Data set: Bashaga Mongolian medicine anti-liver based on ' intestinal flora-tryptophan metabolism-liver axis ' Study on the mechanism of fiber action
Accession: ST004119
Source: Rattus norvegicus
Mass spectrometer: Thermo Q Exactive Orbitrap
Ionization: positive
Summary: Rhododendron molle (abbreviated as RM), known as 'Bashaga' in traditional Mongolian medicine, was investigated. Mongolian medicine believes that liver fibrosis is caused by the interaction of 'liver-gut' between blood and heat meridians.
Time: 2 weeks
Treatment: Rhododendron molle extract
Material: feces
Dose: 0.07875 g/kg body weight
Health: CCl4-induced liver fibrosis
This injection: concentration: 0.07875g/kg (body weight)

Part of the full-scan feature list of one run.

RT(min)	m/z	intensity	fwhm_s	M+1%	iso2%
7.02	112.520	2.8e5	9	-	-
7.02	327.268	2.7e5	9	-	-
7.02	259.206	2.5e5	33	-	-
7.02	110.522	2.4e5	13	-	-
7.02	245.226	2.2e5	13	-	-
7.02	515.296	2.2e5	11	-	-
7.02	221.190	2.1e5	19	-	-
7.02	125.096	2.0e5	15	-	-
7.02	105.070	1.9e5	30	-	-
7.02	517.387	1.9e5	35	-	-
7.02	479.337	1.8e5	76	-	-
7.02	375.252	1.8e5	26	-	-
7.02	421.347	1.7e5	11	-	-
7.02	178.991	1.5e5	48	-	-
7.06	455.315	2.1e6	11	30	-
7.06	337.237	9.8e5	11	-	-
7.06	339.251	5.6e5	11	-	-
7.06	393.261	5.3e5	13	-	-
7.06	551.359	4.0e5	9	-	-
7.06	200.247	3.7e5	13	-	-
7.06	319.227	2.8e5	11	-	-
7.06	179.143	2.2e5	9	-	-
7.06	368.425	2.2e5	41	-	-
7.06	372.319	2.1e5	28	-	-
7.06	124.087	2.0e5	43	-	-
7.06	207.018	2.0e5	39	-	-
7.06	661.405	1.9e5	22	-	-
7.06	689.400	1.8e5	17	-	-
7.10	381.348	8.5e5	9	-	-
7.10	181.014	7.5e5	80	-	-
7.10	113.017	5.4e5	46	-	-
7.10	309.206	5.2e5	11	-	-
7.10	132.531	3.8e5	69	-	-
7.13	431.316	9.8e5	9	-	-
7.13	111.522	6.8e5	65	-	-
7.17	582.342	1.9e6	13	-	-
7.17	395.331	1.5e6	19	31	-
7.17	170.096	1.3e6	10	-	-
7.17	411.358	1.1e6	15	-	-
7.17	469.331	8.8e5	15	24	-
7.17	451.320	8.5e5	6	-	-
7.17	591.334	8.1e5	15	-	-
7.17	487.341	6.2e5	6	-	-
7.17	298.310	6.2e5	13	-	-
7.17	502.292	5.8e5	9	-	-
7.17	449.287	4.4e5	13	-	-
7.20	219.174	2.1e6	10	-	-
7.20	131.086	2.0e6	8	-	-
7.20	473.324	2.0e6	8	-	-
7.20	468.368	1.9e6	8	-	-
7.20	237.185	1.8e6	13	-	-
7.20	223.169	1.8e6	10	-	-
7.20	564.330	1.5e6	8	-	-
7.20	688.447	1.2e6	13	-	-
7.20	185.133	1.1e6	10	-	-
7.20	289.216	1.1e6	8	-	-
7.20	175.112	1.1e6	10	-	-
7.20	257.190	1.0e6	8	-	-
7.20	169.122	9.9e5	8	-	-
7.20	835.512	8.4e5	8	-	-
7.20	421.340	8.0e5	10	-	-
7.20	129.070	7.8e5	8	-	-
7.20	832.453	6.0e5	13	-	-
7.20	273.185	4.9e5	13	-	-
7.20	227.179	4.9e5	17	-	-
7.20	155.107	4.5e5	19	-	-
7.20	217.159	4.2e5	19	-	-
7.20	477.320	4.1e5	21	-	-
7.20	171.117	3.7e5	12	-	-
7.20	153.091	3.5e5	15	-	-
7.20	191.143	3.0e5	30	-	-
7.24	358.331	2.4e6	8	-	-
7.24	287.200	2.3e6	13	-	-
7.24	393.298	2.3e6	8	43	-
7.24	225.164	2.3e6	8	-	-
7.24	257.226	2.3e6	8	-	-
7.24	456.308	2.3e6	8	-	-
7.24	177.127	2.3e6	8	-	-
7.24	410.327	2.2e6	8	-	-
7.24	398.305	2.2e6	8	-	-
7.24	105.070	2.2e6	8	-	-
7.24	193.122	2.1e6	8	-	-
7.24	107.086	2.1e6	8	-	-
7.24	192.065	2.0e6	13	-	-
7.24	163.112	2.0e6	8	-	-
7.24	173.132	1.9e6	10	-	-
7.24	829.555	1.8e6	8	38	-
7.24	241.195	1.8e6	13	-	-
7.24	211.148	1.7e6	10	-	-
7.24	189.127	1.6e6	8	-	-
7.24	488.245	1.5e6	10	-	-
7.24	229.159	1.5e6	8	-	-
7.24	217.195	1.5e6	10	-	-
7.24	109.101	1.4e6	8	-	-
7.24	315.232	1.4e6	12	-	-
7.24	804.563	1.4e6	8	117	-
7.24	117.070	1.4e6	8	-	-
7.24	203.143	1.4e6	8	-	-
7.24	151.112	1.3e6	8	-	-
7.24	233.153	1.3e6	10	-	-
7.24	838.504	1.3e6	10	-	-
7.24	483.309	1.0e6	15	-	-
7.24	311.273	9.2e5	8	-	-
7.24	157.101	5.5e5	17	-	-
7.24	496.240	4.8e5	8	-	-
7.24	199.148	4.6e5	12	-	-
7.24	286.256	4.1e5	21	-	-
7.24	137.096	4.0e5	13	-	-
7.24	143.085	3.9e5	8	-	-
7.24	547.361	3.6e5	49	-	-
7.24	517.314	2.9e5	38	-	-
7.27	248.148	2.4e6	15	-	-
7.27	331.248	2.2e6	10	-	-
7.27	600.358	2.1e6	10	22	-
7.27	481.329	1.9e6	8	-	-
7.27	284.331	1.7e6	15	-	-
7.27	245.645	1.5e6	15	-	-
7.27	544.340	1.4e6	19	-	-
7.27	665.460	1.2e6	13	37	-
7.27	268.661	1.0e6	12	-	-
7.27	545.343	1.0e6	17	-	-
7.27	443.315	9.4e5	19	-	-
7.27	332.251	9.0e5	10	-	-
7.27	519.330	8.5e5	13	-	-
7.27	513.355	7.8e5	25	-	-
7.27	405.315	7.3e5	19	-	-
7.27	670.363	6.8e5	25	-	-
7.27	447.309	2.5e5	32	-	-
7.27	165.127	1.8e5	34	-	-
7.31	342.337	1.7e6	8	-	-
7.31	489.215	9.7e5	10	-	-
7.31	240.159	6.4e5	15	-	-
7.31	488.231	6.3e5	8	-	-
7.31	414.357	5.0e5	15	-	-
7.31	213.164	4.6e5	15	-	-
7.31	499.340	4.4e5	21	-	-
7.34	299.258	8.6e5	13	-	-
7.34	485.324	6.4e5	21	-	-
7.34	256.647	5.0e5	8	-	-
7.34	335.219	4.9e5	8	-	-
7.34	663.445	3.0e5	17	-	-
7.38	427.321	2.1e6	8	28	-
7.38	263.164	1.9e6	8	-	-
7.38	428.360	1.8e6	11	-	-
7.38	503.371	9.0e5	25	35	-
7.38	445.331	6.3e5	11	-	-
7.38	391.336	4.7e5	8	-	-
7.38	480.368	4.3e5	11	-	-
7.38	311.221	4.1e5	15	-	-
7.38	245.154	3.2e5	13	-	-
7.38	328.321	2.9e5	15	-	-
7.38	453.336	2.7e5	32	-	-
7.38	475.304	2.4e5	52	-	-
7.38	179.143	2.0e5	17	-	-
7.41	293.211	1.7e6	15	19	-
7.41	441.372	1.7e6	6	-	-
7.41	424.282	1.1e6	9	21	-
7.41	423.362	9.0e5	9	-	-
7.41	498.327	8.5e5	13	-	-
7.41	102.510	5.0e5	30	-	-
7.41	470.363	4.6e5	9	-	-
7.41	365.230	3.6e5	9	-	-
7.41	393.261	3.5e5	11	-	-
7.41	103.508	2.6e5	28	-	-
7.41	171.985	2.5e5	52	-	-
7.41	479.336	2.4e5	39	-	-
7.41	327.253	2.1e5	17	-	-
7.41	690.403	2.1e5	32	-	-
7.41	514.358	1.8e5	30	-	-
7.45	122.547	2.3e6	58	-	-
7.45	417.296	9.7e5	13	-	-
7.45	391.245	4.7e5	32	-	-
7.45	112.520	3.3e5	35	-	-
7.45	296.295	3.2e5	9	-	-
7.45	123.049	2.6e5	48	-	-
7.45	671.366	1.8e5	11	-	-
7.49	506.384	1.7e6	9	39	-
7.49	421.310	1.7e6	9	26	-
7.49	393.315	1.4e6	9	31	-
7.49	281.247	1.4e6	11	-	-
7.49	488.373	9.2e5	9	-	-
7.49	358.368	9.2e5	11	-	-
7.49	381.315	9.0e5	11	-	-
7.49	353.267	8.7e5	9	-	-
7.49	263.237	8.3e5	11	-	-
7.49	295.263	3.3e5	13	-	-
7.49	245.226	3.2e5	11	-	-
7.49	360.729	3.0e5	63	-	-
7.49	207.174	2.5e5	15	-	-
7.49	302.186	2.3e5	35	-	-
7.49	491.298	2.1e5	32	-	-
7.49	311.185	2.1e5	149	-	-
7.49	130.008	1.9e5	35	-	-
7.49	535.324	1.7e5	11	-	-
7.49	196.017	1.6e5	50	-	-
7.52	326.378	2.2e6	13	-	-
7.52	401.342	2.0e6	9	31	-
7.52	455.315	1.7e6	11	32	-
7.52	522.358	1.5e6	9	38	-
7.52	371.295	6.3e5	9	-	-
7.52	419.352	5.9e5	7	-	-
7.52	441.301	5.6e5	11	36	-
7.52	154.005	4.7e5	63	-	-
7.52	449.326	4.1e5	11	-	-
7.52	374.363	3.4e5	13	-	-
7.52	314.305	2.9e5	19	-	-
7.52	209.096	2.7e5	9	-	-
7.52	115.016	2.7e5	37	-	-
7.52	192.976	2.3e5	32	-	-
7.52	128.951	2.1e5	46	-	-
7.52	337.235	2.0e5	30	-	-
7.52	429.299	2.0e5	35	-	-
7.52	104.507	1.8e5	21	-	-
7.56	167.013	1.9e6	65	7	-
7.56	417.336	1.4e6	13	28	-
7.56	102.536	1.1e6	56	-	-
7.56	184.003	6.2e5	56	-	-
7.56	407.329	5.4e5	17	-	-
7.56	344.352	3.7e5	13	-	-
7.56	143.040	3.6e5	37	-	-
7.56	104.031	3.1e5	52	-	-
7.56	110.522	3.0e5	50	-	-
7.56	109.023	2.7e5	30	-	-
7.56	116.015	2.3e5	13	-	-
7.56	158.961	2.2e5	19	-	-
7.56	141.959	2.0e5	15	-	-
7.56	130.164	2.0e5	20	-	-
7.56	152.995	1.7e5	41	-	-
7.59	462.298	1.5e6	9	30	-
7.59	310.690	8.2e5	15	-	-
7.59	426.344	6.2e5	15	-	-
7.59	331.207	5.3e5	35	52	-
7.59	314.342	4.6e5	13	-	-
7.59	401.288	3.6e5	13	-	-
7.59	437.305	3.5e5	19	-	-
7.59	291.243	2.4e5	13	-	-
7.59	467.314	1.9e5	17	-	-
7.63	466.335	5.6e5	9	-	-
7.63	485.250	4.4e5	11	-	-
7.63	271.206	4.1e5	11	-	-
7.63	574.395	3.3e5	22	-	-
7.63	315.195	3.2e5	13	-	-
7.63	489.357	2.9e5	160	-	-
7.63	382.318	2.8e5	15	-	-
7.63	618.421	2.7e5	22	53	-
7.63	367.245	2.3e5	17	-	-
7.63	591.462	2.1e5	43	-	-
7.63	447.272	2.1e5	19	-	-
7.63	336.238	1.9e5	22	-	-
7.63	143.997	1.6e5	37	-	-
7.63	489.320	1.5e5	26	-	-
7.67	333.242	8.1e5	9	-	-
7.67	347.221	6.3e5	9	-	-
7.67	404.283	6.0e5	9	-	-
7.67	273.221	4.8e5	13	-	-
7.67	153.127	3.9e5	9	-	-
7.67	167.143	3.8e5	9	-	-
7.67	139.112	3.7e5	13	-	-
7.67	631.359	3.5e5	65	44	-
7.67	165.091	3.4e5	13	-	-
7.67	185.154	3.4e5	9	-	-
7.67	181.159	3.4e5	15	-	-
7.67	890.494	3.3e5	15	-	-
7.67	370.189	3.2e5	15	-	-
7.67	199.169	3.1e5	9	-	-
7.67	143.107	2.7e5	15	-	-
7.67	195.175	2.5e5	13	-	-
7.67	157.122	2.4e5	20	-	-
7.67	410.313	2.2e5	9	-	-
7.67	112.979	2.1e5	63	-	-
7.67	307.263	1.8e5	15	-	-
7.67	603.365	1.6e5	13	-	-
7.67	502.360	1.6e5	13	-	-
7.70	644.421	2.4e6	13	36	9
7.70	476.275	2.0e6	9	-	-
7.70	457.367	1.9e6	9	33	-
7.70	439.357	1.5e6	9	-	-
7.70	436.282	1.3e6	9	23	-
7.70	683.506	1.1e6	24	41	-
7.70	333.204	9.4e5	13	-	-
7.70	307.226	4.2e5	61	-	-
7.70	421.347	4.2e5	11	-	-
7.70	497.324	4.1e5	20	-	-
7.70	313.237	4.0e5	13	-	-
7.70	601.312	3.6e5	13	-	-
7.70	461.363	3.6e5	13	-	-
7.70	649.376	3.3e5	11	-	-
7.70	171.138	2.1e5	15	-	-
7.70	368.188	2.1e5	15	-	-
7.70	453.300	1.9e5	9	-	-
7.70	363.252	1.5e5	22	-	-
7.70	895.450	1.5e5	9	-	-
7.74	383.331	2.2e6	13	26	-
7.74	295.227	1.9e6	13	23	-
7.74	728.406	5.8e5	26	34	-
7.74	746.489	4.9e5	13	-	-
7.74	365.321	4.2e5	17	-	-
7.74	459.311	4.1e5	11	-	-
7.74	197.154	3.5e5	15	-	-
7.74	164.067	3.5e5	74	-	-
7.74	225.029	2.6e5	35	-	-
7.74	661.404	2.0e5	35	-	-
7.74	208.039	2.0e5	46	-	-
7.74	253.216	1.7e5	15	-	-
7.74	403.747	1.6e5	15	-	-
7.77	658.400	2.2e6	13	36	-
7.77	371.258	7.8e5	9	-	-
7.77	325.237	5.0e5	13	-	-
7.77	356.352	4.2e5	9	-	-
7.77	407.294	2.3e5	17	-	-
7.77	251.201	2.0e5	35	-	-
7.77	125.038	1.8e5	43	-	-
7.77	733.361	1.5e5	22	-	-
7.81	235.169	1.2e6	13	-	-
7.81	272.222	1.1e6	7	-	-
7.81	257.211	6.9e5	9	-	-
7.81	413.341	6.7e5	56	-	-
7.81	331.188	6.5e5	9	-	-
7.81	291.195	6.4e5	11	-	-
7.81	309.206	5.7e5	11	-	-
7.81	663.356	5.1e5	15	-	-
7.81	151.035	3.7e5	58	-	-
7.81	292.227	3.5e5	13	-	-
7.81	641.402	2.8e5	11	-	-
7.81	253.097	1.7e5	48	-	-
7.85	385.347	1.2e6	13	33	-
7.85	310.238	9.4e5	13	22	-
7.85	389.305	9.2e5	11	-	-
7.85	534.296	8.2e5	9	-	-
7.85	276.652	8.0e5	9	-	-
7.85	300.254	7.9e5	9	-	-
7.85	297.166	6.1e5	7	-	-
7.85	367.336	5.6e5	11	-	-
7.85	411.362	4.9e5	46	-	-
7.85	184.073	3.9e5	9	-	-
7.85	546.355	3.7e5	9	-	-
7.85	296.146	3.6e5	11	-	-
7.85	289.177	3.2e5	9	-	-
7.85	461.326	3.0e5	82	-	-
7.85	662.528	2.5e5	22	-	-
7.85	405.315	2.3e5	24	-	-
7.85	104.507	2.0e5	20	-	-
7.85	484.275	1.8e5	43	-	-
7.85	299.126	1.6e5	13	-	-
7.88	300.272	1.8e6	11	17	-
7.88	288.160	1.0e6	9	-	-
7.88	267.647	8.0e5	9	-	-
7.88	104.107	4.9e5	9	-	-
7.88	267.232	2.4e5	26	-	-
7.88	385.310	2.2e5	30	-	-
7.88	483.308	2.2e5	15	-	-
7.88	201.235	2.1e5	46	-	-
7.88	285.242	1.6e5	39	-	-
7.92	465.165	1.3e6	9	-	-
7.92	349.235	8.2e5	11	25	-
7.92	460.209	5.3e5	9	-	-
7.92	344.279	3.6e5	9	-	-
7.92	343.296	2.3e5	89	-	-
7.92	124.040	1.8e5	48	-	-
7.96	297.242	2.1e6	13	23	-
7.96	483.345	6.5e5	17	40	-
7.96	661.524	5.9e5	17	-	-
7.96	407.331	4.1e5	11	-	-
7.96	367.224	4.0e5	11	-	-
7.96	317.269	3.3e5	17	-	-
7.96	367.299	3.0e5	9	-	-
7.99	459.347	2.3e6	11	31	-
7.99	261.221	1.2e6	9	-	-
7.99	370.295	1.2e6	9	-	-
7.99	473.325	7.4e5	20	24	-
7.99	433.331	5.7e5	13	-	-
7.99	431.352	3.2e5	17	-	-
7.99	309.188	2.4e5	9	-	-
7.99	374.326	1.6e5	9	-	-
8.03	401.342	2.4e6	11	30	-
8.03	358.368	2.3e6	13	19	-
8.03	431.313	8.8e5	15	27	-
8.03	344.352	5.6e5	11	-	-
8.06	454.389	1.4e6	11	-	-
8.06	387.289	1.0e6	9	-	-
8.06	455.352	7.3e5	37	42	-
8.06	467.315	6.9e5	11	-	-
8.06	369.279	6.2e5	11	-	-
8.06	559.457	4.6e5	9	-	-
8.06	581.439	4.5e5	9	-	-
8.06	413.305	4.2e5	63	-	-
8.06	369.315	3.5e5	20	-	-
8.06	556.369	3.1e5	15	-	-
8.10	447.347	9.2e5	11	-	-
8.10	421.310	8.8e5	9	35	-
8.10	469.330	7.2e5	9	35	-
8.10	485.326	6.8e5	13	-	-
8.10	360.227	6.5e5	86	-	-
8.10	481.329	5.7e5	15	35	-
8.10	502.291	5.1e5	9	-	-
8.10	233.154	2.8e5	9	-	-
8.10	605.441	2.2e5	15	-	-
8.10	315.230	2.0e5	24	-	-
8.10	462.298	1.8e5	9	-	-
8.10	214.217	1.8e5	11	-	-
